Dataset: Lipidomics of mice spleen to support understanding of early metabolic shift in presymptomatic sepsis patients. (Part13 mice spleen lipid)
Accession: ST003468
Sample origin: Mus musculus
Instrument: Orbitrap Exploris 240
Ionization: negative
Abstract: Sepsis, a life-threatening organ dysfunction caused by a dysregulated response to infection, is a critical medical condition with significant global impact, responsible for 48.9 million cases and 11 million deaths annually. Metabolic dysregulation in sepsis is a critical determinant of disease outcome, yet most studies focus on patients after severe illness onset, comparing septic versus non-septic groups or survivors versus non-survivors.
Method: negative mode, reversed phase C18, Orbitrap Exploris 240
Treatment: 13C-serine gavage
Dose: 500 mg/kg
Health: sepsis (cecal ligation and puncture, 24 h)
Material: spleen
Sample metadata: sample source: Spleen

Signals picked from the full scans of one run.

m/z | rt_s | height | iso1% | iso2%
1021.523 | 435 | 3.8e5 | 65 | 28
969.512 | 435 | 2.1e5 | 78 | 40
803.103 | 435 | 4.6e5 | - | -
804.105 | 435 | 3.9e5 | 75 | 43
1001.519 | 435 | 3.4e5 | 52 | 18
1030.466 | 435 | 1.7e5 | 65 | -
801.126 | 436 | 3.5e5 | 62 | -
985.471 | 436 | 2.0e5 | - | -
371.066 | 437 | 4.6e5 | 28 | 19
1027.231 | 437 | 3.9e5 | 95 | 87
491.359 | 437 | 2.6e5 | 42 | -
880.213 | 437 | 2.0e5 | 69 | -
223.028 | 438 | 9.4e5 | - | -
297.047 | 438 | 6.5e5 | - | -
877.214 | 438 | 6.0e5 | 85 | 71
761.516 | 438 | 2.6e5 | - | -
231.932 | 438 | 2.6e5 | - | -
958.523 | 438 | 2.3e5 | 27 | -
461.116 | 438 | 1.8e5 | 42 | -
817.535 | 439 | 3.8e5 | - | -
831.497 | 439 | 2.2e5 | - | -
956.517 | 439 | 1.2e6 | - | -
892.464 | 439 | 2.5e5 | 52 | 20
891.249 | 439 | 2.2e5 | 48 | -
910.522 | 440 | 2.6e5 | - | -
1086.475 | 440 | 1.8e5 | 66 | -
803.196 | 441 | 1.2e6 | 76 | -
816.531 | 441 | 7.2e5 | - | -
493.242 | 441 | 5.7e5 | 27 | 7
760.513 | 441 | 5.0e5 | - | -
1024.504 | 441 | 4.7e5 | 57 | 18
830.494 | 441 | 4.4e5 | - | -
806.196 | 441 | 3.9e5 | 49 | 20
843.549 | 441 | 3.5e5 | - | -
878.522 | 441 | 3.2e5 | 57 | 21
940.540 | 441 | 2.2e5 | - | -
884.518 | 441 | 2.1e5 | - | -
946.493 | 441 | 1.7e5 | - | -
957.521 | 441 | 6.5e5 | - | -
911.570 | 441 | 6.2e5 | 56 | 14
